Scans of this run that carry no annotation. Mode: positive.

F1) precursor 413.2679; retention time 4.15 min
strong (>30%): 413.2646
medium (5-30%): 395.2948 301.1390 133.1008 126.0910 115.0751 99.0438 95.0857 70.0653 55.0547

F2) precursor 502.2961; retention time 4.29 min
strong (>30%): 345.1445
medium (5-30%): 502.2950 382.3474 346.1485 126.0915
weak (<5%): 180.1016 144.1022 125.0958 104.1067 83.0857

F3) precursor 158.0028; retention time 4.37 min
strong (>30%): 125.0025 106.9919 97.0075
medium (5-30%): 153.9558 146.9614 135.9454 128.9507 102.0914 90.9767 55.9348

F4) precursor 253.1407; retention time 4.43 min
strong (>30%): 253.1412
medium (5-30%): 235.1328 151.0750 111.0803 95.0853 87.0440 82.9451 57.0704
weak (<5%): 246.1736 213.0897

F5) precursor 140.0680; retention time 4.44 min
strong (>30%): 140.0681 74.0966 56.9652
medium (5-30%): 116.9653
weak (<5%): 116.0020 114.0890 98.9840 97.9913 97.0647 95.0855

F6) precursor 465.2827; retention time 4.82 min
strong (>30%): 465.2838
medium (5-30%): 429.3013 233.1549 133.1004 133.0645 126.0915 119.0849 99.0806 93.0698 91.0540

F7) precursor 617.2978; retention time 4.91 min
strong (>30%): 166.0862 148.0756
medium (5-30%): 301.1539 273.1591
weak (<5%): 291.1700

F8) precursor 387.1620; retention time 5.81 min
strong (>30%): 341.1307 190.9531 172.9427
medium (5-30%): 359.1411 342.1335 323.1195 154.9323 136.9217 56.9652
weak (<5%): 95.0855

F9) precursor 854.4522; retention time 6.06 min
strong (>30%): 582.3874 581.3839 329.1822 328.1792 310.1681 302.1993 285.1925 284.1890
medium (5-30%): 583.3901 311.1718

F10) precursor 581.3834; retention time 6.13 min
strong (>30%): 581.3832 328.1790 310.1681 302.1990 284.1890
medium (5-30%): 399.2162 316.1849 259.1575 241.1471 89.0596

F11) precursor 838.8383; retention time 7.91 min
strong (>30%): 226.9514 158.9641 90.9765
medium (5-30%): 430.9111 362.9286
weak (<5%): 294.9380

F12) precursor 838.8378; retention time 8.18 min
strong (>30%): 226.9514 158.9642 90.9765
medium (5-30%): 608.4985 430.9118 362.9268
weak (<5%): 759.3910 555.0572 364.8608 133.0854

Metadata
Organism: Homo sapiens
Mass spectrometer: Q Exactive
Sample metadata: material: stool; treatment: stored in buffer; method: C18 RP UHPLC positive, Q Exactive
Data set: Neurogerm Core buffer-stored samples.
MassIVE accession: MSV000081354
